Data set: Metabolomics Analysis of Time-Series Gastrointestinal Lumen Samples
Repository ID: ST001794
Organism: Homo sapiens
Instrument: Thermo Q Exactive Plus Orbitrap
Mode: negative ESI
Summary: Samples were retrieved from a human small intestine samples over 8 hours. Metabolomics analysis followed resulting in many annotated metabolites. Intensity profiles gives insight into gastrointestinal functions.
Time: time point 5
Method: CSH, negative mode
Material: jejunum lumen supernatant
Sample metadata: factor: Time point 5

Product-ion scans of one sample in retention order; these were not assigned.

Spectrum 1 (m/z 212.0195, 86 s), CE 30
{"Mz": [92.049, 136.042, 141.000, 146.096, 148.111, 156.011],
 "h": [34, 25, 32, 45, 100, 21]}

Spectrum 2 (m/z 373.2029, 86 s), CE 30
{"Mz": [277.216],
 "h": [100]}

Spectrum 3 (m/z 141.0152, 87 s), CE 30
{"Mz": [83.813, 121.793, 141.018],
 "h": [25, 26, 100]}

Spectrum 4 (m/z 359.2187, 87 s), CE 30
{"Mz": [277.216, 359.219],
 "h": [100, 14]}

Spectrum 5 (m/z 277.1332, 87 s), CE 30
{"Mz": [196.833, 233.227],
 "h": [100, 44]}

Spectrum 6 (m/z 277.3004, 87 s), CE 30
{"Mz": [233.227, 259.205, 275.201],
 "h": [100, 80, 80]}

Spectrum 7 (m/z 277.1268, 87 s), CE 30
{"Mz": [233.226, 259.205, 275.201],
 "h": [91, 100, 93]}

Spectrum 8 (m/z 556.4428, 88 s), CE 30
{"Mz": [78.958, 224.069, 255.231, 256.235, 257.238, 277.217, 278.219, 304.201, 313.774, 452.268, 481.314, 482.314],
 "h": [8, 8, 97, 80, 70, 94, 97, 10, 7, 5, 10, 100]}

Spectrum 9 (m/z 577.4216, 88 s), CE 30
{"Mz": [277.216, 577.422],
 "h": [100, 33]}

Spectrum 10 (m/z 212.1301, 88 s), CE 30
{"Mz": [92.049, 134.026, 136.042, 141.000, 146.096, 148.111, 156.011],
 "h": [31, 6, 25, 33, 48, 100, 21]}

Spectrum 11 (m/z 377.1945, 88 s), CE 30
{"Mz": [78.964, 98.970, 277.216, 278.221, 279.221],
 "h": [4, 76, 100, 6, 10]}

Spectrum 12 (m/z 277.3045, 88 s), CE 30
{"Mz": [259.205],
 "h": [100]}

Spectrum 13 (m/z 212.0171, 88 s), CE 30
{"Mz": [92.049, 134.026, 136.042, 141.000, 146.096, 148.111, 156.011],
 "h": [26, 5, 24, 30, 46, 100, 23]}

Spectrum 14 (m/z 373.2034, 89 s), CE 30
{"Mz": [277.216],
 "h": [100]}

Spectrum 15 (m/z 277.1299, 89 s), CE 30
{"Mz": [233.226, 259.206],
 "h": [74, 100]}

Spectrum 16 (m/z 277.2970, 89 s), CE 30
{"Mz": [259.205],
 "h": [100]}

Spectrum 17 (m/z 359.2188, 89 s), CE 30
{"Mz": [277.216, 359.219],
 "h": [100, 16]}

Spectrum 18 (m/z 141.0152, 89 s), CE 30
{"Mz": [71.570, 76.039, 78.873, 141.018],
 "h": [68, 68, 71, 100]}

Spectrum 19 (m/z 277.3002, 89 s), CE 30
{"Mz": [277.216, 277.289],
 "h": [100, 1]}

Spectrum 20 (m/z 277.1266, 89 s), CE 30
{"Mz": [277.216, 277.287],
 "h": [100, 1]}

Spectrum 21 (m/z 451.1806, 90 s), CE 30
{"Mz": [154.946, 172.956, 277.217],
 "h": [86, 100, 21]}

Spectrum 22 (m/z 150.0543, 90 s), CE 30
{"Mz": [105.953, 107.036, 108.044, 150.054],
 "h": [3, 43, 4, 100]}

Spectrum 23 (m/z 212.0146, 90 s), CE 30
{"Mz": [92.049, 134.026, 136.042, 141.000, 146.096, 148.111, 156.011, 212.011],
 "h": [36, 7, 27, 33, 53, 100, 23, 7]}

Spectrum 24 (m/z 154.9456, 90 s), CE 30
{"Mz": [154.946],
 "h": [100]}

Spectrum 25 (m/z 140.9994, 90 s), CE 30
{"Mz": [71.123, 109.227],
 "h": [99, 100]}

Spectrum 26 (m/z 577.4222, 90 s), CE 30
{"Mz": [277.216, 577.420],
 "h": [100, 42]}

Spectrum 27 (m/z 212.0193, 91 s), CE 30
{"Mz": [92.049, 134.026, 136.042, 141.000, 146.096, 148.111, 156.011],
 "h": [33, 5, 24, 30, 48, 100, 19]}

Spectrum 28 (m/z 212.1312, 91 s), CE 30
{"Mz": [92.049, 134.026, 136.042, 141.000, 146.096, 148.111, 156.011],
 "h": [25, 5, 20, 36, 44, 100, 19]}

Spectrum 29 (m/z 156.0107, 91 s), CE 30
{"Mz": [92.049, 156.011],
 "h": [47, 100]}

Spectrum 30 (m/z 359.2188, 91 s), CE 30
{"Mz": [194.938, 198.218, 277.216, 359.219],
 "h": [6, 5, 100, 12]}

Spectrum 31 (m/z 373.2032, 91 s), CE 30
{"Mz": [277.216, 304.196, 331.266],
 "h": [100, 6, 7]}

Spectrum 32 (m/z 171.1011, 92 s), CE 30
{"Mz": [105.952, 127.075, 127.112, 129.088, 171.101],
 "h": [2, 11, 5, 2, 100]}

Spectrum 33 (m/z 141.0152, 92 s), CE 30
{"Mz": [131.273, 133.813, 141.019],
 "h": [65, 78, 100]}

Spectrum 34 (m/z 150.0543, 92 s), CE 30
{"Mz": [105.953, 107.036, 108.044, 114.935, 150.054],
 "h": [4, 44, 4, 4, 100]}

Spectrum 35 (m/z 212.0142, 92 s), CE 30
{"Mz": [92.049, 134.026, 136.042, 141.000, 146.096, 148.111, 156.011],
 "h": [33, 7, 21, 33, 48, 100, 19]}

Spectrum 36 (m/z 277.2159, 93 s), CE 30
{"Mz": [233.227, 277.216],
 "h": [1, 100]}

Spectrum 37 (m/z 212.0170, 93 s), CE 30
{"Mz": [92.049, 134.026, 136.042, 141.000, 146.096, 148.112, 156.011, 212.013],
 "h": [28, 7, 24, 27, 44, 100, 21, 8]}

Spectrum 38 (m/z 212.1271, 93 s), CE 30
{"Mz": [92.049, 134.026, 136.042, 141.000, 146.096, 148.111, 156.011],
 "h": [27, 5, 22, 30, 45, 100, 22]}

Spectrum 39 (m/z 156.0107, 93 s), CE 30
{"Mz": [79.979, 92.049, 156.011],
 "h": [2, 44, 100]}

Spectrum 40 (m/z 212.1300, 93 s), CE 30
{"Mz": [92.049, 134.026, 136.042, 141.000, 146.096, 148.111, 156.011, 196.787],
 "h": [36, 5, 25, 34, 53, 100, 24, 6]}

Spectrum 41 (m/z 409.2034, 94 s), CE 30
{"Mz": [313.216, 391.233],
 "h": [100, 19]}

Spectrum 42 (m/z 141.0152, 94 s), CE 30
{"Mz": [73.031, 75.029, 78.946, 85.994, 88.953, 104.132, 115.892, 116.985, 118.124, 124.982, 138.123],
 "h": [90, 97, 97, 82, 93, 90, 75, 100, 94, 79, 82]}

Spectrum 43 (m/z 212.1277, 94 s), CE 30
{"Mz": [92.049, 134.026, 136.042, 141.000, 146.096, 148.111, 156.011],
 "h": [29, 5, 24, 32, 52, 100, 23]}

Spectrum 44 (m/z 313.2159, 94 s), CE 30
{"Mz": [78.302, 313.216],
 "h": [1, 100]}

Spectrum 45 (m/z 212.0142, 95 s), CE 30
{"Mz": [92.049, 136.042, 141.000, 146.096, 148.111, 156.011],
 "h": [33, 28, 31, 43, 100, 22]}

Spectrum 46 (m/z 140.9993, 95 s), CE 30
{"Mz": [74.561, 75.159, 85.974],
 "h": [85, 100, 90]}

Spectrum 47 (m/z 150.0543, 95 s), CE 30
{"Mz": [105.953, 107.036, 108.044, 150.054],
 "h": [3, 44, 5, 100]}

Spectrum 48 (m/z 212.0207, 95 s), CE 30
{"Mz": [92.049, 136.042, 141.000, 146.096, 148.111, 156.011, 212.024],
 "h": [31, 25, 32, 45, 100, 22, 9]}

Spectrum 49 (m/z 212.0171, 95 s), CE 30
{"Mz": [92.049, 134.026, 136.042, 141.000, 146.096, 148.111, 156.011],
 "h": [35, 5, 24, 30, 47, 100, 21]}

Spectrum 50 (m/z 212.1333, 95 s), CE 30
{"Mz": [92.049, 134.027, 136.042, 141.000, 146.096, 148.111, 156.011, 212.133],
 "h": [29, 8, 23, 35, 51, 100, 21, 7]}

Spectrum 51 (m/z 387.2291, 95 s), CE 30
{"Mz": [135.935, 135.991, 327.339],
 "h": [86, 96, 100]}

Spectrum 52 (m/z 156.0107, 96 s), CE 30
{"Mz": [78.972, 92.049, 156.011],
 "h": [4, 42, 100]}

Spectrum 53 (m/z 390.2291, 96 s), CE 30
{"Mz": [143.091, 182.791, 203.199, 349.256],
 "h": [76, 68, 100, 77]}

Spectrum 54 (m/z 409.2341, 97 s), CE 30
{"Mz": [164.056, 283.242, 296.943, 304.201, 313.215, 327.231, 390.860, 391.234, 409.236],
 "h": [5, 40, 7, 7, 25, 100, 8, 70, 56]}

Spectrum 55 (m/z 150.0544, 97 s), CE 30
{"Mz": [107.036, 108.044, 150.054],
 "h": [42, 6, 100]}

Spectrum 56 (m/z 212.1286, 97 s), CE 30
{"Mz": [92.049, 134.027, 136.042, 141.000, 146.096, 148.111, 156.011],
 "h": [30, 5, 22, 33, 45, 100, 19]}

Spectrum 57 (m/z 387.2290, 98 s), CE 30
{"Mz": [70.965, 78.504, 86.679, 92.428, 97.851, 107.265, 199.650, 199.667, 352.425],
 "h": [48, 43, 50, 54, 60, 52, 57, 100, 55]}

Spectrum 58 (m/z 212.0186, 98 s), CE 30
{"Mz": [92.049, 134.027, 136.042, 141.000, 146.096, 148.111, 156.011],
 "h": [30, 5, 22, 34, 47, 100, 24]}

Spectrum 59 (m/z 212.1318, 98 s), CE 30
{"Mz": [92.049, 134.026, 136.042, 141.000, 146.096, 148.111, 156.011],
 "h": [32, 6, 22, 32, 49, 100, 22]}

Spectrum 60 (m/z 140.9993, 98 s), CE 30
{"Mz": [82.580],
 "h": [100]}

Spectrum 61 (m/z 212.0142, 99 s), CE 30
{"Mz": [92.049, 134.026, 136.042, 141.000, 146.096, 148.111, 156.011, 212.014],
 "h": [33, 6, 20, 32, 51, 100, 21, 8]}

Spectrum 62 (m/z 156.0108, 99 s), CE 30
{"Mz": [79.979, 92.049, 156.011],
 "h": [4, 51, 100]}

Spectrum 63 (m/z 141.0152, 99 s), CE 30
{"Mz": [95.280],
 "h": [100]}

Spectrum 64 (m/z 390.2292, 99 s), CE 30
{"Mz": [79.474, 86.569, 109.771, 112.444, 116.818, 143.102, 151.202, 189.703, 201.466, 241.973],
 "h": [62, 69, 54, 66, 70, 68, 69, 59, 100, 79]}

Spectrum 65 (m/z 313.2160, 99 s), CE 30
{"Mz": [78.302, 313.216],
 "h": [1, 100]}

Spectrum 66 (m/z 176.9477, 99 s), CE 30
{"Mz": [94.979, 156.941, 158.937, 176.948],
 "h": [11, 100, 8, 16]}

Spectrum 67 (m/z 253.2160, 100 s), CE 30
{"Mz": [253.153, 253.216, 253.296],
 "h": [1, 100, 1]}

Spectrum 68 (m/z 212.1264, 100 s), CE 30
{"Mz": [92.049, 134.026, 136.042, 141.000, 146.096, 148.111, 156.011, 212.123],
 "h": [30, 5, 22, 32, 48, 100, 21, 6]}

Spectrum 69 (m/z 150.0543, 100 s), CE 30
{"Mz": [105.953, 107.036, 108.044, 114.935, 150.054],
 "h": [4, 43, 5, 2, 100]}

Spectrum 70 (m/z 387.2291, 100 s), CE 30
{"Mz": [90.708, 93.928, 96.438, 208.798, 342.401],
 "h": [89, 100, 100, 82, 90]}

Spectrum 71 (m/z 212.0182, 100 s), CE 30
{"Mz": [92.049, 134.027, 136.042, 141.000, 146.096, 148.111, 156.011],
 "h": [32, 5, 24, 32, 46, 100, 22]}

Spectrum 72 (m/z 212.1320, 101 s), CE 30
{"Mz": [92.049, 134.026, 136.042, 141.000, 146.096, 148.111, 156.011],
 "h": [31, 6, 23, 33, 46, 100, 23]}

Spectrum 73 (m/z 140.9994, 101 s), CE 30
{"Mz": [78.164, 100.059, 104.159, 111.869],
 "h": [93, 98, 100, 84]}

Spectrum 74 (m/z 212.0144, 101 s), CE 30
{"Mz": [92.049, 134.026, 136.042, 141.000, 146.096, 148.111, 156.011, 196.777],
 "h": [30, 6, 25, 35, 49, 100, 23, 11]}
